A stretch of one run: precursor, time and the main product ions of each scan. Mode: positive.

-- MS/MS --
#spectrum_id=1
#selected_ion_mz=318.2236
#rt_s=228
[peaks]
254.2121|5;255.2146|10;256.1841|3;
282.2065|100;283.2097|23;284.2079|4;
300.2165|29;301.2204|6;302.2236|4

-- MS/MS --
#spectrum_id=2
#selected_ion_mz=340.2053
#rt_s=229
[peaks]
241.1041|1;278.2089|9;279.2157|1;
296.1820|2;304.1904|1;322.1984|17;
323.2020|3;338.1994|1;338.2832|1;
340.2094|100

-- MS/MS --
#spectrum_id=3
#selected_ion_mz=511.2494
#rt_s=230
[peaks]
255.1129|100;256.1158|17;257.1183|1;
283.1075|52;284.1107|7;285.1146|1;
380.1596|5;511.2529|1

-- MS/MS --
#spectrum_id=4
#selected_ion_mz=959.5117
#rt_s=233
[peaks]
305.0869|4;363.3034|2;381.3163|4;
403.3351|2;409.3460|4;421.3460|33;
422.3484|11;423.3575|2;439.3567|100;
440.3599|21;441.3630|4;457.3670|98;
458.3705|22;459.3743|4;579.3675|3;
597.3767|12;598.3801|4;615.3871|20;
616.3915|6;633.3983|8;651.4086|4;
813.4612|6

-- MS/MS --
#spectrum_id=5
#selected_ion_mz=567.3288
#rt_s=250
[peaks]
257.1129|1;267.2050|1;273.1602|1;
285.1484|1;323.2032|1;360.1917|1;
367.2191|5;368.2227|1;381.1829|1;
423.2205|2;424.2292|1;439.1101|2;
442.1021|1;467.3187|12;468.3226|2;
563.3674|1;564.3615|1;567.3351|100

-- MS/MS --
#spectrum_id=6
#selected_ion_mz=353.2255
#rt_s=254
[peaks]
252.1246|2;253.1792|5;255.1212|3;
290.2065|3;292.2251|22;293.2285|4;
306.1979|2;310.1971|8;336.2146|46;
337.2187|7;338.2299|3;351.1837|2;
351.2153|9;353.2296|100

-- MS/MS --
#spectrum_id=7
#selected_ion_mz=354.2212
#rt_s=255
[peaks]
251.1602|1;253.1769|3;254.1176|2;
290.1175|1;292.2246|8;293.2261|2;
306.2047|1;308.2187|1;310.1994|2;
318.2015|1;336.2151|11;337.2169|2;
351.2171|1;352.2169|1;354.2249|100

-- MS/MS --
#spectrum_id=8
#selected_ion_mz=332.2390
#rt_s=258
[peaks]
205.7571|1;250.2175|22;251.2221|3;
252.1953|2;252.2324|3;268.2262|14;
269.2302|4;278.2118|3;285.1931|2;
294.2436|2;296.2220|100;297.2254|19;
298.2227|3;314.2317|28;315.2353|5;
315.2655|2

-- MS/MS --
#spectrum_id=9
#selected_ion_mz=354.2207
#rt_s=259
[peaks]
247.1165|1;253.1769|3;254.1172|1;
292.1927|1;292.2247|9;293.2274|1;
307.1984|1;310.1978|2;336.2138|14;
337.2166|2;351.2117|1;352.2095|1;
354.2248|100

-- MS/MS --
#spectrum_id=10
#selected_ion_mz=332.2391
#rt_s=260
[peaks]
250.2154|12;252.1929|3;252.2318|3;
268.2260|20;269.2291|3;270.2095|3;
278.2118|3;296.2222|100;297.2246|19;
314.2320|26;315.2365|14

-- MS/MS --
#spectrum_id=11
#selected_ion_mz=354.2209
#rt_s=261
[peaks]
247.1186|1;253.1771|2;254.1185|1;
254.1799|1;275.1156|1;290.2087|1;
292.2237|11;293.2282|3;308.2197|1;
310.1966|3;317.2120|1;336.2141|14;
337.2195|1;338.2152|1;351.1945|1;
351.2124|2;352.2109|2;352.2498|1;
354.2246|100

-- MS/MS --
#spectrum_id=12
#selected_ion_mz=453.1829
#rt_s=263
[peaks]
262.0916|6;279.0621|51;280.1190|6;
288.9852|13;290.0760|5;293.0786|11;
297.0724|61;298.0790|7;306.9931|8;
311.0885|9;323.1451|6;323.1855|100;
324.1875|29;332.0244|10;341.1947|60;
342.1968|10;343.1961|6;405.1767|6;
449.2356|6;450.2559|6;451.1859|6;
451.2284|6

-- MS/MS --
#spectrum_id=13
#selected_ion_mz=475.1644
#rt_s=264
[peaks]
270.2064|1;287.0281|2;301.0437|7;
302.0497|1;319.0554|10;320.0594|1;
333.0703|1;335.1825|5;336.1855|2;
342.1981|1;345.1689|1;346.1695|1;
363.1772|52;364.1806|11;365.1830|1;
372.1600|1;381.1884|25;382.1911|5;
443.1437|2;457.1580|2;471.2265|1;
475.1698|100

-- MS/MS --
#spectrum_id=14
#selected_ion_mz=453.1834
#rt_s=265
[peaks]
253.1876|5;279.0631|76;280.0660|6;
288.9865|9;293.0776|6;296.1380|5;
297.0732|88;298.0756|10;321.1947|11;
323.1465|14;323.1843|100;324.1885|24;
332.0267|8;341.1960|75;342.1975|16;
347.1481|5;353.2763|5;355.1382|6;
367.1737|10;450.2550|5;451.1753|7;
453.1768|5

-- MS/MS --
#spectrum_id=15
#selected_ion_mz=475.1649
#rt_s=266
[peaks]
249.0433|1;287.0296|3;301.0444|6;
302.0455|1;319.0561|11;320.0577|1;
333.0701|1;335.1826|5;336.1872|1;
345.1660|2;363.1772|51;364.1804|10;
365.1843|1;367.2059|1;372.1622|1;
381.1877|32;382.1925|6;382.2282|1;
443.1434|1;457.1568|2;473.2380|1;
475.1695|100

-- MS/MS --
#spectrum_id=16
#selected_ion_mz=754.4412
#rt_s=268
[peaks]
244.1291|29;245.1312|5;287.2113|18;
288.2147|4;315.2064|67;316.2091|10;
317.2121|2;346.1755|4;352.2100|2;
412.2587|40;413.2620|9;414.2643|2;
440.2500|76;441.2523|15;442.2548|4;
483.3310|11;484.3349|3;511.3273|100;
512.3299|23;513.3336|4;608.3776|2;
754.4488|7

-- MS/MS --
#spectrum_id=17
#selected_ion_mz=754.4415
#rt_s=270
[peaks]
102.0813|4;244.1296|32;263.1375|3;
287.2117|17;288.2151|5;315.2063|85;
316.2088|15;346.1730|3;353.2314|3;
412.2586|43;413.2628|11;427.2677|5;
440.2494|90;441.2526|12;442.2580|3;
475.1697|4;483.3321|10;484.3353|5;
511.3268|100;512.3286|35;513.3353|4;
754.4476|10

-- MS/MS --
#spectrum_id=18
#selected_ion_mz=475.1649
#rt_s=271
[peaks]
271.0862|3;273.0503|2;284.1393|2;
287.0291|2;287.1762|2;301.0440|9;
302.0484|2;317.1591|2;319.0550|9;
324.1288|1;326.1688|2;333.0698|2;
335.1826|6;336.1869|2;363.1774|48;
364.1809|8;365.1817|2;381.1879|32;
382.1913|9;472.3031|19;473.3047|6;
475.1695|100

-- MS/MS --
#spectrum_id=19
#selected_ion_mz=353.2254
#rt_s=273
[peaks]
254.1166|7;267.0767|2;282.2393|1;
290.2036|2;292.1144|2;293.2432|3;
315.1510|1;334.2036|2;335.2190|2;
337.2314|2;351.2155|3;353.2293|100

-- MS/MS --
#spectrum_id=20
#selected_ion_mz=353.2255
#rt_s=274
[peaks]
254.1186|8;297.1168|2;310.2316|3;
311.0786|2;351.2165|4;351.2661|3;
353.2301|100

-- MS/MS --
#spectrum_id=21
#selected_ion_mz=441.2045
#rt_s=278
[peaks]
241.1044|2;323.1462|21;324.1497|2;
341.1571|38;342.1601|4;343.1619|1;
441.2095|100

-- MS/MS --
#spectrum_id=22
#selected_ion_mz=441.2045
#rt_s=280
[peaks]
241.1048|2;323.1466|20;324.1494|2;
341.1573|38;342.1602|4;441.2096|100

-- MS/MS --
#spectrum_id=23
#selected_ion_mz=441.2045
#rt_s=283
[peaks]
241.1043|3;242.1070|1;323.1464|21;
324.1498|3;341.1569|39;342.1605|5;
343.1628|1;441.2094|100

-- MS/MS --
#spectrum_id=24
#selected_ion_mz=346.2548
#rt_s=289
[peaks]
241.0753|3;258.0813|3;264.2318|20;
265.2360|3;269.0706|52;270.0763|10;
271.0837|5;273.0663|5;282.2419|20;
285.1018|19;286.0745|4;286.1044|4;
287.0809|31;297.0658|66;298.0693|8;
301.0961|9;302.1018|3;310.2377|100;
311.2395|23;312.2432|3;328.2477|39;
329.2503|4

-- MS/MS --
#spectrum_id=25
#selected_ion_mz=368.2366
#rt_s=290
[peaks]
261.0657|1;266.1349|1;267.1934|3;
268.1327|14;268.1573|1;269.1373|3;
281.0803|1;304.2237|1;306.2401|11;
307.2446|1;308.1212|1;322.1979|1;
324.2144|2;325.0937|1;348.2170|1;
350.2299|16;351.2350|3;352.2359|1;
365.2047|2;365.2737|1;366.2238|5;
368.2408|100

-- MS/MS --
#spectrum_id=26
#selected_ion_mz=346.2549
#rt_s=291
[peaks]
240.2323|7;241.0743|8;264.2337|12;
269.0706|85;269.0923|7;270.0757|25;
273.0653|11;273.1035|5;282.2411|9;
285.1021|28;286.0730|12;286.1047|7;
287.0820|51;288.0830|12;297.0658|100;
298.0691|23;301.0974|13;302.0980|7;
310.2374|75;311.2388|10;328.2478|19;
329.2499|7

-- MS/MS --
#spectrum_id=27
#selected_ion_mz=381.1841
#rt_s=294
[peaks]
265.1785|2;265.2136|1;267.0826|1;
268.1327|1;270.0696|1;283.1879|3;
305.1584|1;312.0892|1;323.1454|1;
335.1624|1;363.1779|1;365.2287|3;
378.7857|1;381.1880|100

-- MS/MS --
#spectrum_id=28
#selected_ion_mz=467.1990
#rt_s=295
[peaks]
275.0627|2;279.0620|34;280.0659|4;
293.0776|16;294.0813|2;297.0728|46;
298.0760|6;311.0881|24;312.0938|2;
320.0656|2;321.1797|2;333.1996|3;
337.2012|100;338.2041|10;339.2112|2;
354.2292|2;355.2110|50;356.2159|5;
381.1839|2;463.2573|3;465.2304|2;
465.2920|3

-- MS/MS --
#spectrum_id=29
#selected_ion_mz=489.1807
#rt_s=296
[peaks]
287.0288|1;301.0448|5;302.0473|1;
315.0598|1;319.0554|6;320.0586|1;
333.0708|2;349.1983|3;356.2145|1;
359.1829|1;377.1933|42;378.1967|7;
379.1974|1;395.2040|23;396.2065|4;
397.2095|1;457.1562|1;471.1735|1;
489.1862|100

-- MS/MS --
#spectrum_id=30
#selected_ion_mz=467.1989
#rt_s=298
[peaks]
268.1360|3;279.0628|54;280.0643|14;
281.0659|3;293.0785|7;297.0728|61;
298.0747|7;311.0887|12;311.1246|2;
322.1563|4;328.1483|3;337.2008|100;
338.2051|14;339.2050|4;341.1945|2;
355.2113|67;356.2158|13;381.1875|3;
410.2010|3;464.1182|3;464.2662|3;
465.2672|4

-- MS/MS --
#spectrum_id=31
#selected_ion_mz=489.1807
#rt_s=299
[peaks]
287.0283|2;301.0445|5;302.0473|1;
315.0589|1;319.0551|6;320.0583|1;
333.0699|1;338.2018|1;349.1985|4;
350.2008|1;356.2146|1;359.1825|1;
377.1933|42;378.1963|10;379.2006|1;
395.2035|25;396.2069|5;397.2101|1;
457.1585|2;471.1745|1;489.1858|100

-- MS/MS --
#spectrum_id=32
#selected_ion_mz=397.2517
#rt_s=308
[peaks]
261.1782|1;279.1935|10;280.1974|1;
281.0938|2;282.1732|1;297.1308|1;
308.1189|1;311.2188|3;320.2200|1;
331.1567|1;379.2447|7;380.2489|2;
394.2210|1;394.3463|8;395.2039|41;
395.2416|1;395.3512|3;397.2559|100

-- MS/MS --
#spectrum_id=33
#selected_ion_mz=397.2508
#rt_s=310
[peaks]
279.1927|5;280.1981|1;286.1402|1;
297.2031|27;298.2062|3;311.2184|2;
316.9904|1;379.2444|13;380.2477|2;
381.2507|1;394.2197|1;394.3456|9;
395.2036|23;395.2388|2;395.3495|4;
397.2556|100

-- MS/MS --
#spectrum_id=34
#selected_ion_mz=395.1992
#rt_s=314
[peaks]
267.0812|1;279.1938|1;288.1540|1;
297.2027|6;330.1649|1;332.1800|1;
351.2102|1;376.2599|3;377.2629|1;
379.2448|2;393.1991|1;395.2033|100

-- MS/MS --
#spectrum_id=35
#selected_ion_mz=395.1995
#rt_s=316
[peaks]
250.1767|1;276.1133|1;279.1912|1;
280.1407|1;288.1506|1;291.1103|1;
292.2007|2;293.1867|2;297.2033|2;
298.2083|1;302.1863|1;318.0228|1;
332.1798|2;333.1613|1;335.1063|1;
376.2594|46;377.1927|1;377.2611|11;
378.2668|2;379.2467|1;380.2442|1;
395.2038|100

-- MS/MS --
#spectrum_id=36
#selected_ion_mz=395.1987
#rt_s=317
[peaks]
126.1707|1;261.1319|1;265.0179|1;
275.1751|1;277.1797|1;293.1843|2;
294.0295|1;297.2050|2;302.1875|2;
307.1636|1;332.1385|1;332.1810|1;
352.1298|1;376.1980|1;376.2590|63;
376.3040|1;377.2612|15;378.2665|4;
379.2460|1;379.3139|1;393.2067|1;
395.2039|100

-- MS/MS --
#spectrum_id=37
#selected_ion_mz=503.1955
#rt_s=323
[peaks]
273.1906|2;301.0453|3;315.0612|4;
319.0555|2;333.0703|6;335.1456|2;
336.1525|1;363.2141|5;364.2176|2;
373.2015|2;378.0441|1;391.2086|41;
392.2118|10;393.2141|3;409.2196|25;
410.2232|4;411.2267|2;436.1839|1;
471.1731|2;472.1807|2;485.1901|2;
503.2012|100

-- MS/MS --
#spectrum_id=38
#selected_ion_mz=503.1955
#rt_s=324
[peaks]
263.0861|1;287.0287|1;297.0737|1;
301.0448|4;315.0601|2;319.0545|4;
320.0586|1;333.0706|2;361.0654|1;
363.2141|3;364.2166|1;370.2296|1;
371.2300|1;373.1977|1;391.2090|38;
392.2112|12;393.2131|1;409.2186|20;
410.2225|4;471.1748|1;485.1935|1;
503.2012|100

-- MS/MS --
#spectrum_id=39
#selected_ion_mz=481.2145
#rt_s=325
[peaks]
278.9829|4;279.0631|59;280.0650|6;
293.0793|21;294.0804|5;297.0738|54;
297.2099|5;298.0760|8;311.0879|28;
312.0914|7;324.1323|11;344.1760|4;
351.2166|100;352.2195|29;353.2287|7;
369.2271|65;370.2289|17;371.2332|5;
395.2038|33;396.2083|11;435.1242|5;
478.2459|5

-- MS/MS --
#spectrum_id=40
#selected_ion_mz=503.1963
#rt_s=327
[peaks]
287.0292|1;301.0443|4;302.0487|1;
315.0598|2;319.0553|6;320.0590|1;
333.0705|2;352.2181|1;363.2132|4;
364.2163|1;370.2310|1;373.1986|1;
391.2089|34;392.2119|9;393.2152|1;
409.2194|18;410.2218|4;471.1746|1;
485.1873|1;503.2014|100

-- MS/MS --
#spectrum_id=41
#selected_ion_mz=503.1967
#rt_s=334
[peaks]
267.0823|1;287.0295|2;301.0457|4;
302.0483|1;315.0601|2;319.0552|5;
320.0587|1;333.0710|3;335.1458|1;
352.2195|1;363.2156|2;364.2151|1;
370.2311|1;373.1997|1;391.2086|38;
392.2125|11;393.2153|1;409.2198|23;
410.2220|5;471.1738|1;485.1897|2;
503.2016|100

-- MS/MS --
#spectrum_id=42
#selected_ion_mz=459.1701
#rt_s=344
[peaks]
287.0289|7;289.1271|2;301.0463|5;
302.0475|2;316.1861|2;319.0548|31;
319.1859|3;320.0561|3;325.1970|2;
326.2029|2;333.0717|7;347.1822|29;
348.1880|8;349.3962|1;365.1925|68;
366.1954|10;367.2008|2;457.3450|2;
459.1749|100

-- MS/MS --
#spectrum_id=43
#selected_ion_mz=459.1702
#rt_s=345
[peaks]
281.1111|2;287.0293|6;301.0443|8;
302.0493|2;315.0602|3;319.0550|21;
319.1868|5;320.0578|2;325.1982|2;
333.0713|6;347.1824|33;348.1860|7;
356.8788|2;364.1444|2;365.1518|2;
365.1927|63;366.1967|9;367.1765|2;
367.1981|3;371.2265|2;427.1587|2;
459.1749|100

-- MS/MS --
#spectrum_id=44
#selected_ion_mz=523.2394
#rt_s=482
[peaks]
257.9626|4;311.1239|8;327.2007|17;
382.1093|4;485.3472|4;523.2455|100

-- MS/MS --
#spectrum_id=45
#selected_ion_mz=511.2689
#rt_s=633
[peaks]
327.1999|1;356.0803|2;406.3100|6;
407.3142|1;417.1715|5;470.2478|100;
471.2502|33;472.2464|33;473.2485|8;
488.2578|33;489.2616|10;490.2560|11;
491.2617|1;498.2537|9;499.2564|4;
500.2507|5;501.2541|2;507.3282|8;
507.4734|1;508.3322|4;509.4535|8;
511.2740|14

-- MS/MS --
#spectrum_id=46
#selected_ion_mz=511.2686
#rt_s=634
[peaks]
356.0817|2;406.3090|7;407.3124|2;
417.1736|3;419.1693|2;443.3090|2;
470.2476|100;471.2511|35;472.2461|37;
473.2490|8;488.2579|38;489.2620|10;
490.2570|11;491.2611|4;498.2538|12;
499.2599|4;500.2515|5;507.3284|9;
508.3312|5;509.3786|2;509.4532|10;
511.2745|10

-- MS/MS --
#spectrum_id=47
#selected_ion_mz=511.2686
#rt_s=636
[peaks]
399.1611|2;406.3103|8;417.1739|3;
419.1700|2;427.1677|3;470.2476|100;
471.2512|29;472.2466|37;473.2495|12;
488.2586|36;489.2611|11;490.2579|11;
491.2604|4;498.2538|11;499.2562|5;
500.2516|6;501.2535|2;507.3286|19;
508.3316|8;509.3820|2;509.4537|10;
511.2747|13

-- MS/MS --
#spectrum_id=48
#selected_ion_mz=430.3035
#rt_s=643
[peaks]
311.2936|1;359.2213|5;360.2263|1;
427.3036|1;427.3403|1;430.3083|100

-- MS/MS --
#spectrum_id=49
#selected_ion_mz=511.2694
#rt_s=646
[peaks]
356.0832|2;406.3096|5;417.1720|3;
419.1704|2;470.2480|100;471.2508|28;
472.2468|30;473.2488|7;474.2527|1;
488.2582|32;489.2621|8;490.2568|9;
491.2581|2;498.2541|9;499.2558|3;
500.2536|3;507.3287|8;508.3329|3;
509.3340|1;509.4519|3;511.2740|10

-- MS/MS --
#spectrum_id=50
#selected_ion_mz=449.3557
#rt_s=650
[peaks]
254.0461|1;282.2164|1;287.0116|1;
337.2352|7;338.2377|1;390.3099|1;
445.3123|6;446.3145|4;446.3387|2;
446.3758|5;447.2381|1;447.2919|12;
447.3460|4;447.3798|3;449.3602|100

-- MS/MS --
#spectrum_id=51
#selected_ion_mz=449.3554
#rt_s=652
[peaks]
327.0157|2;337.2339|7;382.0794|2;
445.2698|3;445.3138|9;446.2748|2;
446.3171|12;446.3471|2;446.3749|4;
447.2910|20;447.3434|10;449.3600|100

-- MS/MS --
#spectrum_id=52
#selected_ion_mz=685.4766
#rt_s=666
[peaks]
247.8311|31;256.9619|30;273.1859|37;
351.2249|50;380.2455|68;389.2510|81;
409.2663|100;409.7695|48;438.2870|90;
438.7896|39;447.2930|64;467.3070|59;
467.8115|36;496.3291|53;505.3351|43;
525.3527|31;554.3719|32;563.3744|46;
583.3917|38;621.4165|40;679.4633|51;
683.4369|47

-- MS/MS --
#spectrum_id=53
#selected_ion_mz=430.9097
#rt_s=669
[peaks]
309.2819|5;310.2821|3;311.2950|10;
427.3020|3;427.3385|6;428.3058|2;
428.3296|4;428.3716|3;429.2583|3;
429.2826|2;429.3190|100

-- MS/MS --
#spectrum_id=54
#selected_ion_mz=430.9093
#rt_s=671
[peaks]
309.2781|6;311.2939|28;312.2976|8;
362.9184|4;365.1040|5;372.0598|4;
427.3384|4;429.3185|100

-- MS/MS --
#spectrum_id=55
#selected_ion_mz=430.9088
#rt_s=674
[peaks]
251.9495|12;283.2610|8;287.0442|5;
302.9513|6;309.2793|28;311.2950|41;
312.2974|14;313.2988|5;332.2482|6;
427.2099|6;427.3023|6;427.3376|11;
428.3723|5;429.3180|100

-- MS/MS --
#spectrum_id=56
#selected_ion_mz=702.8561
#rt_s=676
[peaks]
256.9621|5;270.9796|3;291.9910|3;
294.9386|25;296.9982|3;313.0449|2;
352.9001|4;354.8962|3;362.8570|2;
362.9265|100;363.8826|4;363.9305|6;
364.9310|2;422.8793|3;430.9131|39;
431.9164|5;488.8726|3;498.8996|7;
518.9561|3;531.8030|2;575.8218|3;
702.8594|3

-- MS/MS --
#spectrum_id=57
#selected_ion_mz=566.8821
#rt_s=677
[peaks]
251.9476|5;256.9619|7;269.9891|5;
294.9391|17;295.9722|9;323.0872|12;
349.1385|6;357.2612|8;362.9270|42;
365.1034|6;365.2796|7;401.2852|10;
410.2555|9;414.1941|6;430.9142|9;
431.9048|6;531.3006|7;531.8105|6;
564.3445|100;564.5448|7;564.8455|90;
565.3477|12

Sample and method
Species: Streptomyces sp. S29 and Aspergillus niger
Instrument: Bruker maXis II
Preparation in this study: Sec-butanol extracts of ISP2 cultures, desferrioxamine-rich fractions, LC-MS on a Bruker maXis II.
Sample: medium: ISP2; treatment: co-culture with Aspergillus niger
Dataset: Lupine rhizosphere culture collection - Streptomyces sp. S29 coculture dataset
Keywords: Streptomyces, Actinobacteria, Coculture, siderophores
